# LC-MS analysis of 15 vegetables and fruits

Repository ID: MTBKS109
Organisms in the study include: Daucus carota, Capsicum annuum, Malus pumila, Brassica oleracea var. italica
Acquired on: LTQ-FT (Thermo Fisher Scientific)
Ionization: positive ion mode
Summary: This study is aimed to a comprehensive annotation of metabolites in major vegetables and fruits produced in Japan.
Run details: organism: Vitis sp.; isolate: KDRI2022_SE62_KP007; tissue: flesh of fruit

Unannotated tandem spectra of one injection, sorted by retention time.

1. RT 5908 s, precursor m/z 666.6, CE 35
strong (>30%): 254.8 631.1 648.5
medium (5-30%): 219.2 285.3 295.2 350.4 361.4 377.5 395.3 433.1 459.1 480.0 490.1 498.0 506.4 532.1 556.5 575.3 576.8 580.2 592.6 610.4 623.4 630.3 635.5 637.9 649.6

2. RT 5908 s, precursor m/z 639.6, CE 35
strong (>30%): 371.3 389.3 406.9 621.4
medium (5-30%): 205.0 284.8 301.2 319.3 327.2 343.2 369.1 387.3 563.2 581.2 611.6 622.6
weak (<5%): 201.1 215.0 341.2 373.0 413.4 455.5 461.3 479.6 567.2 594.6 601.7 605.4

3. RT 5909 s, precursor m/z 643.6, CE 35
strong (>30%): 335.4
medium (5-30%): 308.5 336.4 451.4 564.8 585.5 625.2 643.8
weak (<5%): 253.1 260.2 267.0 295.1 342.4 362.6 371.1 383.5 441.4 469.4 529.6 539.4 546.5 565.5 579.6 583.5 596.8 599.5 602.4 626.2

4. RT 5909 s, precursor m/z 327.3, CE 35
strong (>30%): 282.3 310.2
weak (<5%): 214.2 228.1 250.2

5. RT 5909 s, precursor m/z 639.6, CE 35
strong (>30%): 282.3 387.3 389.2 390.3 406.9 594.6 621.8 622.6
medium (5-30%): 209.1 247.3 271.0 283.2 287.2 333.3 335.5 354.4 370.7 371.4 372.3 373.2 408.0 510.5 551.1 580.5 608.6 611.5 612.4 623.4

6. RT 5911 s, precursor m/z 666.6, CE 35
strong (>30%): 503.4 606.5 613.3 630.0 648.7
medium (5-30%): 265.2 339.5 343.6 346.0 349.3 409.3 415.2 417.4 435.1 473.2 479.4 484.4 492.4 499.7 536.6 546.0 607.4 620.2 631.5 634.3 635.4 638.8 666.7

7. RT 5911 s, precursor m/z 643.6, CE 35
strong (>30%): 335.5 336.5
medium (5-30%): 282.9 483.4 497.6 545.2 569.4 585.7 597.7 607.1 608.0 624.8 625.8 626.6 643.5
weak (<5%): 283.6 308.4 355.0 356.1 365.3 371.6 375.6 471.2 508.2 589.8 596.8 599.8 600.9

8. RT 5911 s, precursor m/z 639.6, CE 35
strong (>30%): 389.3 407.1 621.5
medium (5-30%): 249.3 285.1 341.5 369.2 371.3 387.2 391.1 406.5 491.3 546.4 551.6 553.4 555.3 579.6 611.6
weak (<5%): 199.0 219.1 375.2 425.2 444.8 459.2 504.3 513.4 593.2 610.8

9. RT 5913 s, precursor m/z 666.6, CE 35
strong (>30%): 604.8 606.1 648.2 649.3
medium (5-30%): 324.2 345.4 360.8 371.5 406.7 413.4 443.1 494.5 498.7 502.6 518.2 530.6 536.3 545.6 570.7 586.9 591.3 609.8 610.5 611.5 615.6 630.3 631.2 635.3

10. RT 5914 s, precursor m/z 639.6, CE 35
strong (>30%): 389.3 406.9 611.5 621.5
medium (5-30%): 319.1 369.1 371.3 387.0 407.8 607.8 622.5
weak (<5%): 262.1 301.1 311.5 353.3 390.5 391.2 428.4 430.0 493.4 509.3 541.6 551.2 553.4 577.5 579.6 586.1 593.5

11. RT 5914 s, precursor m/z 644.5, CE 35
strong (>30%): 627.2
medium (5-30%): 301.0 459.4
weak (<5%): 257.3 265.0 309.3 335.4 336.4 372.2 523.3 609.2

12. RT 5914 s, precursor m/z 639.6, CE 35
strong (>30%): 282.3 333.4 389.3 390.3 594.8 612.6 622.6
medium (5-30%): 247.2 255.1 335.4 369.3 370.0 371.3 372.1 387.5 388.2 406.9 408.0 411.3 430.4 573.5 577.1 599.0 604.5 605.2 611.5 621.6 623.5

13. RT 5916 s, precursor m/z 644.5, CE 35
strong (>30%): 627.3
medium (5-30%): 300.9 335.4 336.5 459.2 625.9
weak (<5%): 256.9 265.1 309.1 337.8 345.0 353.1 523.2 539.2 583.2 607.7 609.3

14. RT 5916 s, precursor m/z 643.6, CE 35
strong (>30%): 627.3
medium (5-30%): 301.1 335.4 336.4 459.3 523.2
weak (<5%): 257.0 265.0 522.6 539.3 583.2 609.1 643.8

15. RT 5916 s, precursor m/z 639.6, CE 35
strong (>30%): 282.3 389.3 390.4 594.5 621.4
medium (5-30%): 247.2 249.4 260.4 265.1 292.2 329.3 333.4 369.3 370.3 371.1 372.2 387.3 404.4 407.0 408.0 430.2 573.2 577.3 591.2 611.5 612.4 622.4 623.3

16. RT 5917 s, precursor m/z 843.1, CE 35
strong (>30%): 329.3 333.6 345.4 402.4 409.3 434.5 478.3 489.6 553.1 555.2 573.7 593.2 597.6 635.8 652.6 713.8 728.7 740.4 761.2 781.0 799.9 815.6 824.5
medium (5-30%): 442.2 676.3 690.9 742.3 771.2

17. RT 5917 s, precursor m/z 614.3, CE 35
strong (>30%): 597.3
medium (5-30%): 307.5 309.1 415.2 509.3 547.3 552.9 554.6 562.9 567.9 572.5 573.2 577.5 579.1 582.8 583.6 595.4 596.4
weak (<5%): 174.8 227.2 237.3 337.1 339.3 348.1 367.1 394.9 523.2 566.2

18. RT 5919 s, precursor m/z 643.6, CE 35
strong (>30%): 627.4
medium (5-30%): 335.6 459.3 523.1 626.6
weak (<5%): 257.1 265.0 300.8 308.9 345.0 419.2 539.1 583.4 608.6 643.6

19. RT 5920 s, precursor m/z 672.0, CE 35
strong (>30%): 227.3 463.2 567.2 625.8 653.4 654.5
medium (5-30%): 215.1 253.1 265.2 271.2 372.5 388.2 409.4 417.4 419.5 429.8 439.4 444.9 461.4 477.3 485.6 495.2 532.4 553.6 568.5 626.7 655.3 671.7

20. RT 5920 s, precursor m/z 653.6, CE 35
strong (>30%): 383.4 635.6
medium (5-30%): 200.9 214.9 265.4 266.9 291.3 313.3 323.4 355.2 372.9 389.4 401.2 425.6 439.6 447.1 461.1 485.2 523.2 593.6 599.5 604.4 607.4 618.5 621.1 635.0 636.4 637.1

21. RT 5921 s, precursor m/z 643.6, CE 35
strong (>30%): 627.4
medium (5-30%): 300.7 309.1 335.4 336.5 459.3 523.1 609.1 626.8 643.6
weak (<5%): 220.9 257.1 337.6 397.3 411.3 539.2 583.3

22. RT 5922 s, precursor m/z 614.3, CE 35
strong (>30%): 596.7 597.4
medium (5-30%): 265.0 304.8 305.4 307.4 308.7 309.4 315.2 333.5 379.8 381.3 410.4 415.4 421.6 469.6 485.2 485.9 509.3 514.1 521.1 553.5 565.4 567.8 570.3 578.6 582.6 595.3

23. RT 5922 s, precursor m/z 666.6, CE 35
strong (>30%): 622.9 633.5 650.3 651.2
medium (5-30%): 222.9 249.2 310.4 323.1 345.4 377.1 389.1 417.1 418.4 449.1 457.8 535.0 562.4 587.9 600.7 601.4 603.0 605.5 615.8 619.2 622.2 626.5 627.3 634.5

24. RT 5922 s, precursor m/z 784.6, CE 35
strong (>30%): 305.8 407.5 493.3 495.3 547.6 582.2 589.8 678.6 682.7 696.7 713.5 739.5 748.2 766.3
medium (5-30%): 295.4 347.1 349.6 354.3 401.9 403.1 462.4 517.0 524.4 532.1 542.3 699.5 710.3 716.3

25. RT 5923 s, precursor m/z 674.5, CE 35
strong (>30%): 542.7 614.3 620.8 639.1 655.5 657.2
medium (5-30%): 225.2 227.1 228.1 247.2 279.1 340.2 351.5 367.7 401.0 431.6 436.2 460.8 475.4 477.4 526.6 570.6 586.7 591.8 595.3 611.1 615.8 656.2

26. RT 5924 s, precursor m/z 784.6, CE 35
strong (>30%): 252.0 262.0 313.2 386.4 419.7 484.1 485.4 502.4 611.7 616.7 628.6 642.1 655.5 677.4 687.0 701.2 716.1 719.7 723.6 730.9 737.6 740.8 749.6 765.6 766.3 773.1
medium (5-30%): 450.3 712.4

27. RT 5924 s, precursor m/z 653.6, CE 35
strong (>30%): 383.3 635.5
medium (5-30%): 187.0 201.0 233.1 265.4 319.6 323.3 327.3 333.3 335.6 355.3 389.3 401.3 439.3 523.5 549.0 583.3 593.4 636.9
weak (<5%): 282.9 371.2 373.1 385.4 471.7 499.4 555.6 621.4

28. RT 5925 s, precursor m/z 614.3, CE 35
strong (>30%): 597.3
medium (5-30%): 306.5 307.4 309.5 315.0 325.1 333.5 415.3 583.4 596.2
weak (<5%): 177.0 220.8 223.1 270.9 308.6 329.0 353.4 379.4 384.9 387.5 403.3 426.3 429.5 509.5 547.6 567.6 573.2 579.0

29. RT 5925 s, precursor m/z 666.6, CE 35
strong (>30%): 374.2 399.4 435.3 622.8 633.0 637.3 650.4 651.3
medium (5-30%): 190.1 207.2 235.3 257.1 269.1 323.3 331.0 387.0 389.5 445.5 467.5 510.2 515.7 531.3 569.6 581.2 605.4 615.4 619.3 652.7

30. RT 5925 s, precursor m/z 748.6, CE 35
strong (>30%): 469.2 730.6
medium (5-30%): 228.9 277.3 319.2 331.0 337.3 341.2 387.4 407.2 452.3 457.3 464.3 493.4 504.4 521.6 533.7 652.4 661.0 668.6 683.8 687.6 699.0 704.5 711.9 716.6 731.6 733.4

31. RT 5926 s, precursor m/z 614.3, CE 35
strong (>30%): 597.1
medium (5-30%): 176.8 253.1 270.9 301.2 305.5 306.3 307.2 308.7 335.5 342.3 381.0 393.0 415.4 518.9 547.2 553.3 565.1 568.5 570.3 572.5 577.5 579.0 583.7 595.6 597.8
weak (<5%): 417.0 496.7

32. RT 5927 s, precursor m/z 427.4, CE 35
strong (>30%): 185.0 202.9 315.1 409.2
medium (5-30%): 296.7 324.5 353.1 391.2
weak (<5%): 139.1 193.2 207.1 223.2 228.4 241.2 251.4 253.1 267.2 287.3 290.9 297.3 305.4 307.6 338.9 340.3 381.2 395.2 410.3 411.1

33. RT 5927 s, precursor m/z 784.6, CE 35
strong (>30%): 323.0 442.4 470.6 481.2 638.6 679.2 695.3 726.9 737.7 766.0 766.7
medium (5-30%): 323.7 359.4 431.2 450.2 484.1 485.5 506.7 529.4 603.2 615.6 643.4 653.5 674.8 680.4 701.0 719.9 767.4

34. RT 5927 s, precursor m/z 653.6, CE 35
strong (>30%): 635.6
medium (5-30%): 187.0 200.9 214.9 219.1 323.4 355.4 371.1 383.4 385.4 387.4 389.3 391.1 401.2 403.3 406.9 411.5 425.3 453.5 471.5 521.2 583.7 599.8 604.4 617.2 634.9 636.3 637.1

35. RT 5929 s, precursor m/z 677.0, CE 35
strong (>30%): 477.4 556.6 559.7 595.4 602.6 619.6 633.4 658.6
medium (5-30%): 255.3 264.9 313.3 323.1 335.6 342.3 399.1 447.3 459.6 479.5 503.2 515.6 531.2 536.7 585.2 598.1 605.3 618.7 641.4 659.6

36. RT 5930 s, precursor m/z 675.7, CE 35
strong (>30%): 208.8 573.2 587.4 611.3 626.0 639.3 641.3 657.5 675.5
medium (5-30%): 197.0 263.2 299.2 310.2 311.3 345.3 355.2 389.1 471.4 499.8 531.7 571.4 589.0 615.4 616.2 627.8 637.5 640.3 648.8

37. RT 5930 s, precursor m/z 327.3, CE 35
strong (>30%): 282.2 310.2
weak (<5%): 214.0 249.3 250.3 297.1

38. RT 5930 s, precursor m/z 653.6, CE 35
strong (>30%): 635.4
medium (5-30%): 201.0 215.1 219.0 229.2 249.1 265.3 319.3 323.4 358.4 369.2 371.4 383.3 387.2 389.4 401.3 403.4 415.1 429.3 431.4 443.5 465.4 583.1 599.6 607.4 625.5 636.4
weak (<5%): 353.1

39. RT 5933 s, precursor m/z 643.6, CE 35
strong (>30%): 335.4 336.4 625.5 643.6
medium (5-30%): 208.5 246.1 283.2 295.3 301.4 308.9 365.4 372.2 390.4 391.6 423.2 427.2 451.5 471.8 499.3 510.7 515.8 567.4 569.3 571.4 583.6 585.6 597.3 611.1

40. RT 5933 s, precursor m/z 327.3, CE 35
strong (>30%): 282.3 310.2
medium (5-30%): 250.2
weak (<5%): 214.1 228.1 249.2 309.2

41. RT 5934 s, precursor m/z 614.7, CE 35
strong (>30%): 596.6 597.5
medium (5-30%): 176.9 221.0 271.0 307.3 333.4 352.2 353.1 415.3 531.1 541.4 557.5 565.2 572.3 578.9 583.2
weak (<5%): 181.0 255.3 323.1 326.4 347.3 426.4 479.2 485.4 547.5 579.6 580.5

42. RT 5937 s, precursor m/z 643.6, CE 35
strong (>30%): 335.5
medium (5-30%): 308.4 336.4 372.1 470.4 576.0 585.8 598.0 601.5 625.2 643.7
weak (<5%): 237.0 337.2 356.2 371.0 408.4 481.2 509.3 511.5 513.6 553.4 564.3 594.2 595.9 599.6 608.6 611.3 626.5

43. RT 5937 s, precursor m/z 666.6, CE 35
strong (>30%): 621.5 649.7
medium (5-30%): 200.7 309.4 311.3 339.3 369.5 393.6 403.5 406.9 417.3 435.4 463.9 477.4 509.3 519.6 575.7 577.2 579.5 582.8 586.7 595.3 607.4 609.6 618.7 623.5 631.4 639.6

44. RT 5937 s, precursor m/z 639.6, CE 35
strong (>30%): 371.2 389.3 406.8 621.4
medium (5-30%): 215.3 219.0 221.4 227.0 249.3 283.1 301.1 387.2 391.2 551.3 553.6 611.4 622.3
weak (<5%): 271.1 285.1 311.5 321.2 331.3 333.5 335.2 369.1 465.6 579.1 607.5

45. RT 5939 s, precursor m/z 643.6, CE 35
strong (>30%): 335.4 336.4
medium (5-30%): 271.2 307.3 308.5 585.5 596.9 625.1 625.9 643.6
weak (<5%): 203.2 283.3 289.1 303.1 309.6 331.4 333.4 337.5 346.4 367.5 372.1 409.2 489.1 505.2 511.3 537.1 576.4 597.8

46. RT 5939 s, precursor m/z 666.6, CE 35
strong (>30%): 609.6 649.6
medium (5-30%): 283.3 288.0 312.4 351.2 399.4 401.7 407.3 411.5 417.3 419.3 435.1 437.4 453.3 463.5 465.5 515.7 519.4 582.5 597.5 607.4 621.3 629.5 631.5 633.3 635.3 648.7

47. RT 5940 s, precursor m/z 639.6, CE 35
strong (>30%): 389.3 407.0 621.6
medium (5-30%): 205.0 257.3 283.2 367.2 369.3 371.2 387.2 390.7 406.3 425.4 431.1 563.2 567.4 590.6 592.3 603.5 611.6 620.9
weak (<5%): 189.1 375.3 478.0 575.3 579.4 593.2 622.6

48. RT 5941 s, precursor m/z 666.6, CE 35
strong (>30%): 648.9
medium (5-30%): 203.0 309.5 319.5 357.4 360.2 380.2 434.5 457.5 544.2 553.2 561.4 564.5 567.6 595.2 602.5 603.4 606.6 610.0 610.7 617.5 621.0 622.5 624.1 630.5 631.5 634.4 649.7

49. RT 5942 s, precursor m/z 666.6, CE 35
strong (>30%): 607.4 649.7
medium (5-30%): 249.3 261.2 305.1 311.5 327.4 337.6 369.4 389.1 401.3 407.2 433.3 437.5 440.6 495.7 502.3 507.4 529.2 531.0 533.4 567.1 573.3 621.3 632.7 636.5 639.6 648.6

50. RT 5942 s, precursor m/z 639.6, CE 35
strong (>30%): 371.3 387.1 389.3 406.5 611.6 621.5
medium (5-30%): 253.2 289.3 312.4 335.2 341.4 361.1 369.3 407.2 449.1 525.3 551.1 565.7 620.9
weak (<5%): 211.0 249.3 283.5 359.1 383.4 417.2 451.3 567.8 622.4

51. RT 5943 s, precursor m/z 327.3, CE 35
strong (>30%): 282.3 310.2
medium (5-30%): 250.2
weak (<5%): 214.2 249.2 292.4
